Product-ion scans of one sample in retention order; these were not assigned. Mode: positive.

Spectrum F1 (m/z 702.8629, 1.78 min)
MAJOR [25-100%]:
226.9512
MODERATE [5-25%]:
362.9259, 158.9640, 90.9771
MINOR [0-5%]:
430.9126, 294.9386

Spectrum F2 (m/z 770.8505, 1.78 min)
MAJOR [25-100%]:
226.9512
MODERATE [5-25%]:
430.9134, 362.9258, 294.9382, 158.9639, 90.9770

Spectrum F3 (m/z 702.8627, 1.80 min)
MAJOR [25-100%]:
226.9513
MODERATE [5-25%]:
362.9255, 158.9641, 90.9771
MINOR [0-5%]:
629.7576, 430.9155, 294.9393, 242.9261

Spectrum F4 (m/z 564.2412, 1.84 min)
MAJOR [25-100%]:
389.1454
MODERATE [5-25%]:
400.3130, 372.1224, 371.1365, 346.1389, 329.1161, 328.1287, 319.6873, 285.1238, 232.0603, 220.0665, 148.0604, 130.0506, 118.8789
MINOR [0-5%]:
51.9709

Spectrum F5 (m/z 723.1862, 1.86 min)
MAJOR [25-100%]:
441.0905, 399.0808, 381.0701, 321.0495, 279.0379, 261.0283
MODERATE [5-25%]:
638.6620, 577.7106, 544.1537, 351.0590, 333.0481, 291.0388, 273.0263, 64.9352

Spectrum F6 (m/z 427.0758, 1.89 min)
MAJOR [25-100%]:
321.0495, 279.0387, 261.0279
MODERATE [5-25%]:
427.0779, 337.3511, 291.0390, 273.0284, 265.0236, 243.0181, 219.0182, 201.0074, 189.0066, 170.9972, 158.9959
MINOR [0-5%]:
420.8134, 419.1884, 399.0797, 351.0602, 333.0515, 321.0853, 247.0129, 237.0297, 231.0190, 224.1303, 116.9867, 98.9767, 82.9178, 51.0514

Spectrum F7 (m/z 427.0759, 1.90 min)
MAJOR [25-100%]:
321.0487, 279.0383, 261.0278
MODERATE [5-25%]:
427.0744, 351.0580, 291.0387, 273.0274, 265.0232, 261.0556, 243.0174, 237.0272, 231.0165, 219.0173, 201.0061, 189.0068, 177.0061, 170.9964, 158.9972
MINOR [0-5%]:
399.0760, 321.0840, 309.0452, 298.9722, 276.7719, 253.0361, 221.0523, 203.0245, 182.9959, 161.0109, 137.1792

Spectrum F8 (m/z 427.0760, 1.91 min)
MAJOR [25-100%]:
321.0488, 279.0385, 261.0278
MODERATE [5-25%]:
427.0753, 351.0580, 291.0395, 273.0283, 265.0225, 243.0176, 237.0275, 219.0170, 201.0067, 189.0065, 170.9962
MINOR [0-5%]:
381.0684, 381.0195, 333.0461, 321.0838, 318.6922, 253.0372, 231.0175, 213.0061, 207.0166, 205.0019, 182.9967, 177.0066, 158.9967, 98.9759, 64.0486

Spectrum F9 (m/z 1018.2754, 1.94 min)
MAJOR [25-100%]:
558.1403, 440.1341, 423.1074, 398.1219, 395.1122, 261.0769
MODERATE [5-25%]:
804.2178, 730.2128, 728.1994, 696.1611, 678.1559, 569.7831, 526.1120, 442.1479, 438.1181, 422.1208, 420.1089, 409.0911, 405.0947, 393.0981, 381.0954, 302.1011, 301.0705, 290.1019, 289.0687, 285.0749, 273.0754, 271.9854, 247.0602, 243.0656, 190.7769, 163.0393, 139.0386, 135.0441, 127.0391, 123.0438

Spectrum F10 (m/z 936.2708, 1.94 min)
MAJOR [25-100%]:
358.1280
MODERATE [5-25%]:
936.2720, 476.1375, 341.1016, 340.1188, 323.0919, 316.1169, 208.0974, 196.0958, 191.0700, 179.0697, 163.0387
MINOR [0-5%]:
839.5269, 766.2133, 443.4973, 322.1102, 311.0917, 207.0181, 109.9945, 82.9773, 70.0658

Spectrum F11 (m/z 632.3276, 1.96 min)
MAJOR [25-100%]:
556.2752, 394.2220
MODERATE [5-25%]:
600.3013, 582.2879, 438.2465
MINOR [0-5%]:
632.3293, 556.3445, 376.2126, 365.8683, 272.1873, 247.1208, 198.9588, 154.0864, 141.1082, 75.9208, 73.0292, 61.0291, 57.0567

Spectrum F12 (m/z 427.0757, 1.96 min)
MAJOR [25-100%]:
321.0487, 279.0385, 261.0280
MODERATE [5-25%]:
427.0745, 351.0593, 291.0376, 273.0284, 265.0227, 243.0172, 237.0277, 219.0180, 201.0073, 189.0069, 170.9969, 158.9964
MINOR [0-5%]:
333.0475, 321.0847, 283.0336, 253.0358, 205.0014, 183.9032, 182.9963, 177.0064, 151.0527

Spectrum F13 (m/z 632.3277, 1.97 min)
MAJOR [25-100%]:
556.2742, 394.2219
MODERATE [5-25%]:
632.3283, 600.3010, 582.2897, 438.2485, 394.1700
MINOR [0-5%]:
594.9794, 438.4912, 387.2279, 353.2901, 262.0437, 74.9371, 56.9135

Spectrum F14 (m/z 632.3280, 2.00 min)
MAJOR [25-100%]:
556.2745, 394.2223
MODERATE [5-25%]:
600.2990, 582.2879, 438.2486
MINOR [0-5%]:
474.3788, 166.9685, 94.1024

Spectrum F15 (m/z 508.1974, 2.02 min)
MAJOR [25-100%]:
508.1961, 356.1491
MODERATE [5-25%]:
490.1871, 338.1380, 337.3221, 337.2852
MINOR [0-5%]:
482.4828, 355.8529, 329.0402, 85.9439, 74.0275

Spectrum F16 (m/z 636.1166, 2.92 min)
MAJOR [25-100%]:
636.1177, 346.0373, 332.0217, 184.0052
MODERATE [5-25%]:
484.0669, 466.0601, 337.3753, 337.3384, 315.9314, 304.0234, 147.0449, 57.9853

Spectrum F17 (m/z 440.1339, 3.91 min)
MAJOR [25-100%]:
440.1288, 422.1232, 270.0758
MODERATE [5-25%]:
394.1272, 272.0912
MINOR [0-5%]:
371.0667, 337.3162, 300.0842, 288.0875, 282.0755, 259.0595, 163.0394, 123.0442, 96.1061

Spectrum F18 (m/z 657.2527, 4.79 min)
MAJOR [25-100%]:
657.2520, 491.1632, 448.1477
MODERATE [5-25%]:
232.1241
MINOR [0-5%]:
54.9022

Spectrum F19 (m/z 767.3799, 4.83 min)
MAJOR [25-100%]:
114.1279
MODERATE [5-25%]:
767.3790, 115.1312
MINOR [0-5%]:
750.3534, 360.1520, 359.1480

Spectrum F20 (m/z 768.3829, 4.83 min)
MAJOR [25-100%]:
115.1312, 114.1279
MODERATE [5-25%]:
768.3831
MINOR [0-5%]:
750.3491, 360.1518, 359.1495, 116.1345

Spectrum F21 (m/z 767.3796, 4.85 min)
MAJOR [25-100%]:
114.1279
MODERATE [5-25%]:
767.3790, 115.1312
MINOR [0-5%]:
750.3488

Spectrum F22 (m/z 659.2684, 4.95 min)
MAJOR [25-100%]:
659.2676, 629.2578, 492.1737, 491.1658, 448.1465
MODERATE [5-25%]:
490.1576, 466.1957, 450.1627, 363.1188
MINOR [0-5%]:
611.2488, 522.1830, 496.2041, 493.1797, 474.1645, 472.1482, 418.1365, 390.2259, 362.1110, 358.8335, 329.1096, 327.0950, 204.0632, 203.0788, 186.0522, 160.0730

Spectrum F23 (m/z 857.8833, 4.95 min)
MAJOR [25-100%]:
148.1120
MODERATE [5-25%]:
149.1155
MINOR [0-5%]:
841.3551, 840.3549, 812.3190, 710.2750, 133.0886

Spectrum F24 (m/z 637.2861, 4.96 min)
MAJOR [25-100%]:
589.2653, 470.1923, 452.1813, 426.2043, 305.1128, 181.0971, 164.0703, 138.0911
MODERATE [5-25%]:
619.2713, 607.2755, 573.2659, 571.2567, 543.2567, 482.1892, 472.2012, 468.1752, 450.1609, 444.2117, 438.2010, 434.1708, 424.1873, 408.1921, 398.1680, 333.1081, 331.0921, 313.0821, 307.1282, 301.1183, 289.0817, 287.1028, 272.0912, 263.1028, 261.0865, 248.0918, 191.0809, 139.0949

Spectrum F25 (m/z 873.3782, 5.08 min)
MAJOR [25-100%]:
148.1119
MODERATE [5-25%]:
723.2568, 583.2136, 536.3350, 421.6624, 372.7263, 359.8941, 337.3565, 276.0977, 192.1019, 82.8676
MINOR [0-5%]:
82.8848

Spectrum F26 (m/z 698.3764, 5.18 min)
MAJOR [25-100%]:
536.3212
MODERATE [5-25%]:
698.3732, 518.3088, 501.2895, 365.2321, 337.3879, 337.3513, 303.1617, 298.0182, 291.1957, 273.1836, 146.0332, 108.0487
MINOR [0-5%]:
119.0856, 91.0392, 82.8742

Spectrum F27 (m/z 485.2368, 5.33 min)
MAJOR [25-100%]:
485.2336, 349.1099, 347.0942
MODERATE [5-25%]:
337.3174, 337.2776, 285.2060, 259.9226
MINOR [0-5%]:
353.8581, 305.6871, 272.8828, 238.1736, 165.0771, 106.0238, 84.0635, 82.8780

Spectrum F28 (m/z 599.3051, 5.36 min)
MAJOR [25-100%]:
599.3035
MODERATE [5-25%]:
595.3305, 337.3765, 337.3388, 228.0811, 95.0230, 82.8780

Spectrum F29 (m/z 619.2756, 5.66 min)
MAJOR [25-100%]:
619.2727
MODERATE [5-25%]:
456.2143, 452.1810, 426.2022, 337.3959, 82.8798
MINOR [0-5%]:
589.2679, 354.1367, 224.8352, 182.2205, 128.0480, 82.8726

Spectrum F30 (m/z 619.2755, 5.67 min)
MAJOR [25-100%]:
619.2722, 456.2141, 426.2008
MODERATE [5-25%]:
532.3464, 525.6416, 482.1976, 452.1812, 400.1586, 392.2538, 382.2156, 337.3964, 223.2231, 147.9405
MINOR [0-5%]:
132.0742

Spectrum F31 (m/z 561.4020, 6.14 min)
MAJOR [25-100%]:
114.1279
MODERATE [5-25%]:
487.3264, 388.2584, 352.2597, 253.1904
MINOR [0-5%]:
459.3297, 457.2336, 400.1744, 306.8016, 295.8390, 187.0191, 82.8670

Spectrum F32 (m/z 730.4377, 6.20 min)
MAJOR [25-100%]:
656.3618, 582.2903, 494.3112, 403.2110
MODERATE [5-25%]:
564.2773, 438.2479, 420.2357, 359.1847, 329.1748, 311.1636, 303.1583, 285.1478, 193.1224, 137.0592
MINOR [0-5%]:
620.3405, 546.2657, 518.3190, 476.2987, 473.2147, 421.2217, 394.2200, 377.1951, 283.1691, 269.1743, 267.1599, 212.7715, 182.2201, 175.1123, 175.0764, 127.0390, 123.0441, 97.0287, 91.0392, 73.0841, 69.0343

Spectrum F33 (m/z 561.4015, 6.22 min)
MAJOR [25-100%]:
114.1279
MODERATE [5-25%]:
487.3299, 388.2578, 352.2586, 253.1910
MINOR [0-5%]:
394.8268, 299.3094, 266.7441

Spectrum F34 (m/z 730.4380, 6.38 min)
MAJOR [25-100%]:
656.3635, 582.2903, 494.3110, 420.2376, 403.2109
MODERATE [5-25%]:
730.4361, 564.2770, 476.3009, 438.2476, 394.2220, 377.1977, 359.1831, 329.1749, 303.1588, 285.1479, 193.1221, 137.0594, 91.0393
MINOR [0-5%]:
638.3650, 600.9176, 518.8508, 376.2105, 341.1751, 175.1112, 161.0590, 153.1389, 85.0292

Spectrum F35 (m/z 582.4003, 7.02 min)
MAJOR [25-100%]:
508.3265, 420.2736
MODERATE [5-25%]:
365.3752, 347.1825, 346.2011, 329.1751, 311.1633, 303.1583, 285.1457, 211.1341, 137.0599, 89.0603
MINOR [0-5%]:
408.3387, 316.8383, 256.7101, 193.1217, 91.8823

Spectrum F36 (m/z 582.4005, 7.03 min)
MAJOR [25-100%]:
420.2732
MODERATE [5-25%]:
508.3252, 373.9521, 346.2010, 337.3917, 329.1746, 311.1618, 303.1598, 193.1227, 137.0593, 89.0602, 82.8700

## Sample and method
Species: Zamia pumila
MS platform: Orbitrap Fusion
Run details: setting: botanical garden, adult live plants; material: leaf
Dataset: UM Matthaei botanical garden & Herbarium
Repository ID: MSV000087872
